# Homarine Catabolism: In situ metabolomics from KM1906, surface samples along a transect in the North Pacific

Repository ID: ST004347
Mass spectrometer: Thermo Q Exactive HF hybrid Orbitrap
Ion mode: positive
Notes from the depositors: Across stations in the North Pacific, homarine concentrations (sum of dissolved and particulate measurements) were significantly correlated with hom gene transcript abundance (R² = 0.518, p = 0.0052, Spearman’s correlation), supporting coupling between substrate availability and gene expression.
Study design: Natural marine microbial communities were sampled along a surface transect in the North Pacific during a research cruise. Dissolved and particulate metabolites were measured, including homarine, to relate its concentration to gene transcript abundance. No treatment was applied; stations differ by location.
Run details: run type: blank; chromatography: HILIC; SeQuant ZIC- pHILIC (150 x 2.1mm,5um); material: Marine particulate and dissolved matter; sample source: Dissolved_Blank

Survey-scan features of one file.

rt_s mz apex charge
108 199.049 2.4e4 -
108 149.096 5.9e4 -
108 208.128 5.0e4 -
108 254.223 4.7e4 -
108 93.070 4.3e4 -
108 217.191 3.8e4 -
108 192.102 3.2e4 -
108 72.045 3.1e4 -
108 137.096 3.1e4 -
108 174.149 2.7e4 -
108 218.175 2.3e4 -
108 135.117 2.1e4 -
109 134.090 7.3e4 -
109 146.118 5.9e4 -
109 141.091 5.7e4 -
109 258.170 4.1e4 -
109 381.347 4.0e4 -
109 232.154 3.7e4 -
109 148.112 3.6e4 -
109 224.149 3.4e4 -
109 239.212 3.4e4 -
109 183.522 3.4e4 -
109 209.138 3.3e4 -
109 318.028 3.2e4 -
109 244.264 3.2e4 -
109 221.074 3.2e4 -
109 142.004 2.7e4 -
109 354.312 2.6e4 -
109 262.144 2.4e4 -
110 136.076 6.2e4 -
110 182.118 5.7e4 -
110 318.239 4.0e4 -
110 207.149 3.6e4 -
110 300.170 3.6e4 -
110 213.149 3.5e4 -
110 273.181 2.6e4 -
110 214.180 2.6e4 -
110 168.946 2.2e4 -
111 165.102 4.9e4 -
111 238.180 4.7e4 -
111 229.191 4.7e4 -
111 227.322 4.6e4 -
111 242.223 4.0e4 -
111 164.107 3.5e4 -
111 213.113 3.2e4 -
111 208.133 2.7e4 -
111 355.369 2.2e4 -
112 223.154 6.7e4 -
112 139.075 6.3e4 -
112 133.084 5.0e4 -
112 184.820 3.1e4 -
112 166.123 3.0e4 -
112 284.175 2.8e4 -
112 301.178 2.6e4 -
112 197.117 2.2e4 -
112 101.108 2.1e4 -
112 177.102 2.1e4 -
113 62.982 7.0e4 -
113 139.112 5.2e4 -
113 150.091 4.2e4 -
113 286.156 3.6e4 -
113 243.055 3.4e4 -
113 353.936 2.9e4 -
113 103.076 2.5e4 -
113 172.076 2.4e4 -
113 138.055 2.2e4 -
114 346.175 6.7e4 -
114 159.113 5.2e4 -
114 193.134 3.7e4 -
114 303.190 3.6e4 -
114 198.113 3.5e4 -
114 299.162 3.2e4 -
114 144.081 3.1e4 -
114 158.097 2.7e4 -
114 136.112 2.5e4 -
114 428.276 2.5e4 -
114 150.128 2.2e4 -
114 680.481 2.2e4 -
114 195.113 1.9e4 -
115 348.248 6.6e4 -
115 302.185 5.0e4 -
115 327.202 4.1e4 -
115 270.113 3.2e4 -
115 264.160 2.1e4 -
116 324.167 4.5e4 -
116 215.176 2.7e4 -
116 332.186 2.6e4 -
116 181.015 1.6e4 -
117 125.060 7.0e4 -
117 152.107 5.8e4 -
117 125.037 4.2e4 -
117 199.144 2.8e4 -
117 343.215 2.5e4 -
117 198.128 2.4e4 -
117 243.207 2.1e4 -
118 121.029 7.3e4 -
118 340.268 6.2e4 -
118 162.091 6.1e4 -
118 298.157 5.1e4 -
118 127.076 3.9e4 -
118 212.033 2.3e4 -
118 474.895 2.2e4 -
118 218.212 2.1e4 -
118 121.101 4.2e4 -
118 133.101 3.1e4 -
118 270.155 2.7e4 -
118 156.991 2.1e4 -
118 192.160 2.1e4 -
118 199.049 1.8e4 -
118 111.117 1.7e4 -
119 148.076 6.6e4 -
119 107.086 6.4e4 -
119 125.096 5.0e4 -
119 209.139 4.5e4 -
119 85.065 4.0e4 -
119 229.155 3.6e4 -
119 225.110 2.8e4 -
119 121.086 2.8e4 -
119 220.155 2.5e4 -
119 285.148 2.5e4 -
119 292.212 2.2e4 -
119 130.065 2.1e4 -
119 339.088 2.0e4 -
120 167.118 2.9e4 -
120 81.071 2.4e4 -
120 111.067 2.4e4 -
121 190.050 4.9e4 -
121 84.058 2.7e4 -
121 262.165 1.9e4 -
122 208.181 1.8e4 -
122 383.114 1.4e4 -
123 384.359 3.6e4 -
123 195.113 1.7e4 -
124 189.114 4.3e4 -
124 199.054 2.3e4 -
124 388.212 2.0e4 -
124 360.181 1.8e4 -
124 125.082 1.5e4 -
125 153.102 3.4e4 -
125 226.128 1.7e4 -
125 371.327 1.5e4 -
125 225.123 1.4e4 -
126 127.039 2.9e4 -
126 453.344 2.8e4 -
126 191.092 2.6e4 -
126 296.141 2.3e4 -
126 709.516 2.1e4 -
126 223.144 2.1e4 -
126 128.071 1.8e4 -
126 192.096 1.7e4 -
127 490.058 6.4e4 1
127 115.089 4.6e4 -
127 466.982 4.0e4 -
127 452.116 3.6e4 -
127 435.090 3.2e4 -
127 440.045 3.2e4 -
127 143.058 2.4e4 -
127 134.071 2.3e4 -
127 201.160 2.3e4 -
127 252.144 1.8e4 -
127 338.057 1.7e4 -
128 230.175 6.5e4 -
128 513.134 5.9e4 -
128 368.425 5.6e4 -
128 182.139 4.6e4 -
128 275.233 4.3e4 -
128 160.133 4.2e4 -
128 264.115 3.5e4 -
128 445.000 3.1e4 -
128 312.229 3.0e4 -
128 262.144 2.5e4 -
128 213.094 1.8e4 -
128 179.118 1.7e4 -
128 493.328 1.6e4 -
128 204.102 1.6e4 -
128 104.037 1.6e4 -
128 86.084 1.5e4 -
129 240.181 6.5e4 -
129 103.087 5.0e4 -
129 133.086 4.6e4 -
129 145.076 2.3e4 -
129 126.128 2.0e4 -
129 358.234 1.7e4 -
130 177.112 3.1e4 -
130 134.060 3.1e4 -
130 84.058 2.4e4 -
130 239.175 2.0e4 -
130 234.207 1.6e4 -
131 136.100 4.1e4 -
131 160.076 3.2e4 -
131 340.259 3.1e4 -
131 113.079 3.0e4 -
131 130.123 2.5e4 -
131 191.128 2.5e4 -
131 166.050 2.3e4 -
131 174.149 2.2e4 -
131 111.067 1.6e4 -
131 209.013 1.4e4 -
131 211.076 7.0e4 -
131 181.026 4.4e4 -
131 122.060 3.0e4 -
131 181.097 3.0e4 -
131 112.112 2.8e4 -
131 208.155 2.7e4 -
132 222.113 2.3e4 -
132 165.102 1.8e4 -
133 254.046 4.4e4 -
133 129.102 3.9e4 -
134 230.970 5.8e4 -
134 210.106 5.8e4 -
134 225.135 5.2e4 -
134 172.076 4.9e4 -
134 271.996 4.6e4 -
134 197.128 3.8e4 -
134 183.113 3.6e4 -
134 306.181 3.5e4 -
134 347.181 3.1e4 -
134 165.091 2.8e4 -
134 316.164 2.5e4 -
134 224.071 2.3e4 -
134 140.071 2.2e4 -
134 345.169 2.2e4 -
134 209.129 2.1e4 -
134 330.264 2.1e4 -
134 135.081 2.0e4 -
134 119.086 1.9e4 -
135 230.140 7.1e4 -
135 421.093 7.0e4 -
135 154.086 6.9e4 -
135 225.160 6.7e4 -
135 232.155 6.0e4 -
135 264.181 5.7e4 -
135 142.086 5.6e4 -
135 137.071 5.6e4 -
135 127.087 5.4e4 -
135 167.103 5.4e4 -
135 169.086 5.4e4 -
135 116.071 5.1e4 -
135 188.071 4.9e4 -
135 346.175 4.8e4 -
135 212.128 4.7e4 -
135 315.158 4.3e4 -
135 216.123 4.2e4 -
135 170.154 3.9e4 -
135 147.055 3.9e4 -
135 245.150 3.8e4 -
135 316.285 3.5e4 -
135 214.144 3.5e4 -
135 157.086 3.4e4 -
135 141.102 3.4e4 -
135 128.071 3.3e4 -
135 146.118 3.3e4 -
135 178.086 2.7e4 -
135 244.155 2.7e4 -
135 111.044 2.6e4 -
135 210.113 2.3e4 -
135 218.139 2.2e4 -
135 213.114 2.1e4 -
135 258.280 2.0e4 -
135 141.984 1.8e4 -
136 202.144 7.2e4 -
136 256.166 6.1e4 -
136 185.117 5.5e4 -
136 82.066 5.4e4 -
136 101.079 5.3e4 -
136 252.144 5.3e4 -
136 173.081 5.2e4 -
136 191.084 4.9e4 -
136 235.118 4.6e4 -
136 204.123 4.3e4 -
136 126.075 3.9e4 -
136 184.097 3.7e4 -
136 213.124 3.0e4 -
136 228.123 2.8e4 -
136 129.091 2.4e4 -
136 227.314 2.3e4 -
136 234.134 2.3e4 -
136 276.157 2.2e4 -
136 147.081 2.1e4 -
136 148.087 2.0e4 -
136 304.176 1.9e4 -
136 182.081 1.7e4 -
136 213.065 1.7e4 -
136 533.281 1.6e4 -
137 230.248 6.8e4 -
137 315.301 6.7e4 -
137 328.164 5.9e4 -
137 157.097 2.7e4 -
137 138.085 2.4e4 -
137 110.097 1.6e4 -
138 140.034 7.2e4 -
138 173.129 6.1e4 -
138 139.018 5.1e4 -
138 139.092 2.7e4 -
138 97.992 2.7e4 -
138 125.082 2.7e4 -
138 68.050 2.0e4 -
139 193.095 2.9e4 -
139 227.317 1.8e4 -
139 249.185 1.8e4 -
140 183.169 2.1e4 -
140 136.112 2.0e4 -
140 148.035 1.9e4 -
141 157.170 3.0e4 -
141 78.956 1.5e4 -
142 329.280 4.2e4 -
142 250.051 3.5e4 -
142 235.081 3.4e4 -
142 212.033 3.0e4 -
142 256.059 2.2e4 -
142 239.128 1.7e4 -
142 188.027 1.4e4 -
143 85.051 3.4e4 -
143 106.066 2.9e4 -
143 251.985 1.7e4 -
143 130.065 1.4e4 -
144 96.056 4.1e4 -
144 120.056 3.9e4 -
144 278.903 3.8e4 -
144 110.072 3.3e4 -
144 137.057 2.2e4 -
144 160.023 1.7e4 -
144 153.066 1.6e4 -
144 230.065 1.4e4 -
144 108.045 1.4e4 -
144 168.946 2.6e4 -
144 288.113 2.3e4 -
144 60.058 2.2e4 -
144 134.097 2.1e4 -
144 120.081 2.0e4 -
144 97.051 1.8e4 -
144 113.046 1.4e4 -
145 144.928 3.7e4 -
145 136.102 2.3e4 -
145 356.881 2.0e4 -
145 227.314 1.9e4 -
145 150.128 1.7e4 -
145 153.077 1.6e4 -
146 358.236 2.8e4 -
146 91.051 2.8e4 -
146 84.056 2.6e4 -
147 72.045 2.1e4 -
147 318.301 1.9e4 -
147 208.935 1.8e4 -
147 208.155 1.7e4 -
148 200.968 1.5e4 -
149 360.248 6.5e4 1
149 158.081 4.8e4 -
149 140.082 2.7e4 -
149 234.918 2.3e4 -
149 117.066 2.0e4 -
149 84.045 1.7e4 -
149 122.072 1.6e4 -
150 286.118 5.6e4 -
150 136.062 1.7e4 -
150 150.091 1.5e4 -
150 79.022 1.5e4 -
151 88.051 3.2e4 -
151 109.076 2.7e4 -
151 186.149 1.6e4 -
151 537.166 1.4e4 -
152 438.380 1.5e4 -
152 127.050 1.4e4 -
153 181.015 1.5e4 -
153 355.935 1.5e4 -
153 225.134 1.4e4 -
153 169.097 1.4e4 -
154 126.066 3.2e4 -
154 144.081 2.4e4 -
154 71.050 2.1e4 -
154 261.144 1.8e4 -
154 160.133 1.8e4 -
154 86.084 1.7e4 -
154 263.042 1.5e4 -
154 144.077 1.5e4 -
155 123.056 3.8e4 -
155 264.160 1.6e4 -
155 246.243 1.4e4 -
156 145.097 1.5e4 -
157 143.082 1.6e4 -
157 206.140 1.6e4 -
157 124.040 1.5e4 -
157 240.919 1.4e4 -
158 193.102 2.7e4 -
158 356.280 2.6e4 -
158 289.249 1.8e4 -
158 104.107 1.7e4 -
158 425.267 1.6e4 -
158 275.278 1.5e4 -
158 109.065 1.4e4 -
159 227.313 1.9e4 -
159 284.295 1.8e4 -
159 73.040 1.7e4 -
159 227.201 1.7e4 -
160 124.097 2.9e4 -
160 126.128 1.9e4 -
160 302.306 1.5e4 -
160 107.071 4.5e4 -
161 95.019 1.6e4 -
161 383.114 1.5e4 -
